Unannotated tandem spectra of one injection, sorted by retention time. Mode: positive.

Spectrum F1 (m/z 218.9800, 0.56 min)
Main peaks (25-100%) at m/z 190.9890,200.9732.
Other peaks (0-25%) at m/z 84.9599,116.9885,134.9991,153.0097,162.9941,172.9783,182.9620,195.9735.

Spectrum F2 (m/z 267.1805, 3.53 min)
Main peaks (25-100%) at m/z 89.0599,99.0806,133.0860,151.0968.
Other peaks (0-25%) at m/z 81.0702,85.0287,87.0443,109.0653,221.1294,222.1127,235.1101,249.1265,249.1705,250.1076.

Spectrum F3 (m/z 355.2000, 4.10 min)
Main peaks (25-100%) at m/z 89.0599,109.0648,117.0548,187.1119,189.0912,203.1065,231.1011,259.0976,273.1130,291.1248,319.1195,323.1236,337.1299,338.1263.

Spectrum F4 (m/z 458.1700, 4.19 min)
Main peaks (25-100%) at m/z 317.1019,345.0975,359.1110,359.1525,363.1055,377.1212,377.1657,387.1467,391.0970,395.1306,405.1172,405.1636,423.1188,423.1695.

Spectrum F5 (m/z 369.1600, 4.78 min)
Main peaks (25-100%) at m/z 189.0914,203.1065,227.1071,231.1019,245.1174,273.1127,287.1279,291.1238,305.1393,333.1340,337.1378,351.1469,351.2271,352.1416.

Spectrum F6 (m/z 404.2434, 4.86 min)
Main peaks (25-100%) at m/z 404.2482.
Other peaks (0-25%) at m/z 263.0921,291.1231,309.0963,309.1331,319.1177,323.1123,323.1495,337.1283,341.1216,351.1454,369.1170,369.1545,386.2355.

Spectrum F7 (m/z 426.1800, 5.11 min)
Main peaks (25-100%) at m/z 285.1126,299.1276,327.1232,331.1180,345.1337,345.1711,349.1297,363.1451,373.1279,373.1660,391.1387,391.1770,394.1501,409.1466.

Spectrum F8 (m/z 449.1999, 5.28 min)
Main peaks (25-100%) at m/z 449.1969.
Other peaks (0-25%) at m/z 107.0856,135.0806,137.0600,145.1016,159.0808,237.1279,239.1074,325.1454,399.1480,403.1775,413.1591,417.1618,431.1785.

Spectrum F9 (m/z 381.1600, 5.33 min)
Main peaks (25-100%) at m/z 215.1072,229.1223,243.1012,257.1161,271.1331,275.1286,285.1126,303.1247,317.1392,335.1499,345.1340,349.1386,363.1455,381.1569.

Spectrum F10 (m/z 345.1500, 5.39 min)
Main peaks (25-100%) at m/z 345.1520.
Other peaks (0-25%) at m/z 107.0857,119.0856,123.0808,133.1011,147.0811,161.0963,189.0915,193.0859,217.0858,231.1015,245.0997,309.2609,310.1372.

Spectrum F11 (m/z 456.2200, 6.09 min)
Main peaks (25-100%) at m/z 315.1224,343.1175,343.1546,361.1278,361.1660,375.1427,375.1841,389.1163,389.1655,403.1810,407.1247,421.1378,421.1978,439.1491.

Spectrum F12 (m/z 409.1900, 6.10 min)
Main peaks (25-100%) at m/z 99.0444,199.1124,253.1231,271.1332,285.1488,299.1283,313.1436,331.1541,345.1739,373.1649,377.1663,391.1761,391.2227,409.1884.

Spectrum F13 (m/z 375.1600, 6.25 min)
Main peaks (25-100%) at m/z 109.0649,145.1012,157.1013,209.1332,241.0977,269.0912,297.1483,301.1175,315.1297,329.1395,340.1487,343.1262,357.1323,357.1707.

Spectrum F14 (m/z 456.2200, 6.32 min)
Main peaks (25-100%) at m/z 301.1437,315.1228,329.1384,343.1550,361.1279,361.1659,389.1147,389.1663,393.1498,403.1773,407.1251,407.1721,421.1463,421.1959.

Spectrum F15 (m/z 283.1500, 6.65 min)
Main peaks (25-100%) at m/z 283.1520.
Other peaks (0-25%) at m/z 107.0857,125.0962,165.0554,177.0910,191.0706,191.1064,205.0864,205.1225,223.0961,223.1315,233.1177,251.1289,265.1429.

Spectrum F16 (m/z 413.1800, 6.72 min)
Main peaks (25-100%) at m/z 227.0889,413.1784.
Other peaks (0-25%) at m/z 99.0441,109.0650,111.0445,119.0856,187.1114,229.1224,285.1131,317.1389,335.1499,364.1438,378.1605,396.1724.

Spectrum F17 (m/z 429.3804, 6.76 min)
Main peaks (25-100%) at m/z 429.3800.
Other peaks (0-25%) at m/z 81.0699,95.0856,109.0649,119.0854,135.0807,154.1590,334.1335,342.3002,365.1660,380.1418,394.1487,394.1959,411.1224.

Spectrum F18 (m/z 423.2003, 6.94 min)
Main peaks (25-100%) at m/z 119.0857,157.1013,215.1073,225.1285,271.1334,285.1483,307.2377,327.1593,331.1547,345.1704,355.1552,387.1821,391.1331,405.1969.

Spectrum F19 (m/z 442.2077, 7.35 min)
Main peaks (25-100%) at m/z 287.1278,315.1224,329.1380,329.1755,347.1491,361.1648,365.1591,375.1400,375.1865,379.1745,393.1513,407.1632,407.2088,442.2114.

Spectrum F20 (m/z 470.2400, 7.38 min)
Main peaks (25-100%) at m/z 195.0656,211.0163,283.1333,315.1591,343.1543,357.1705,375.1431,375.1812,385.1662,403.1794,417.1946,421.1954,435.2107,470.2422.

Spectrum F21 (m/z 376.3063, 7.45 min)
Main peaks (25-100%) at m/z 376.3060.
Other peaks (0-25%) at m/z 109.1013,120.1019,121.1013,183.1744,189.0914,221.1170,249.1132,277.1075,281.1380,309.1333,327.1468,358.2405,359.1451.

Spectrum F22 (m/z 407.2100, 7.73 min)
Main peaks (25-100%) at m/z 107.0857,135.0808,149.0965,227.1076,237.1287,241.1227,283.1335,297.1487,311.1638,329.1385,329.1756,357.1733,389.2002,407.2089.

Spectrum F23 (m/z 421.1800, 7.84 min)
Main peaks (25-100%) at m/z 421.1828.
Other peaks (0-25%) at m/z 84.0811,93.0700,123.0806,171.0839,171.1165,192.1388,219.0854,283.1320,343.1532,361.1628,389.1565,403.1682,403.2203.

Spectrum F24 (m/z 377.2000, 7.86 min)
Main peaks (25-100%) at m/z 107.0859,171.1172,211.1120,239.1432,285.1492,295.1063,299.1646,313.1152,313.1763,317.1757,327.1599,345.1396,359.1865,377.1956.

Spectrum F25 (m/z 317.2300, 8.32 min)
Main peaks (25-100%) at m/z 83.0857,93.0700,95.0857,107.0857,111.0807,119.0858,133.1013,137.0963,139.0756,151.1121,155.1069,249.1853,281.2125,299.1641.

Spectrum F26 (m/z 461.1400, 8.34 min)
Main peaks (25-100%) at m/z 297.2538.
Other peaks (0-25%) at m/z 81.0701,93.0701,95.0856,107.0856,131.1182,166.1591,173.1288,241.1914,299.2694,425.1662,461.1447.

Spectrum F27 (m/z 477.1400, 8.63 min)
Main peaks (25-100%) at m/z 349.1265,405.1891.
Other peaks (0-25%) at m/z 254.0847,321.1300,336.0841,377.1948,385.1029,441.1655,477.1432.

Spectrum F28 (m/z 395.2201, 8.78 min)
Main peaks (25-100%) at m/z 81.0701,95.0493,95.0857,105.0702,107.0858,109.0650,121.1012,123.0806,131.0860,135.0809,149.0963,173.0962,285.1490,291.1949.

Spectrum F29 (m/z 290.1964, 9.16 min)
Main peaks (25-100%) at m/z 163.1119,181.1225,191.1068,209.1175,227.1281,241.1437.
Other peaks (0-25%) at m/z 109.1013,111.0442,121.1012,135.1167,153.1277,173.0964,272.2359,273.1686.

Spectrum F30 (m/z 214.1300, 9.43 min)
Main peaks (25-100%) at m/z 102.0010,214.1261.
Other peaks (0-25%) at m/z 81.0699,88.0755,95.0492,95.0856,131.9290,141.0005,149.9406,158.0274.

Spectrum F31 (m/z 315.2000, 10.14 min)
Main peaks (25-100%) at m/z 101.0599.
Other peaks (0-25%) at m/z 105.0336,137.0235,187.1120,215.0706,283.0967,297.1847,315.1980.

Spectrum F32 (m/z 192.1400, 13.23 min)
Main peaks (25-100%) at m/z 119.0493,192.1385.
Other peaks (0-25%) at m/z 91.0543,100.0759,109.0646,123.9646,128.0194,146.0303.

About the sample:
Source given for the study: environmental samples
Instrument: Q Exactive
Study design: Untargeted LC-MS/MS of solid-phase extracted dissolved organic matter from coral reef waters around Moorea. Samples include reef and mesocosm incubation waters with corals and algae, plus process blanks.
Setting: coral reef, Moorea
Extract: solid-phase extraction (PPL)
Material: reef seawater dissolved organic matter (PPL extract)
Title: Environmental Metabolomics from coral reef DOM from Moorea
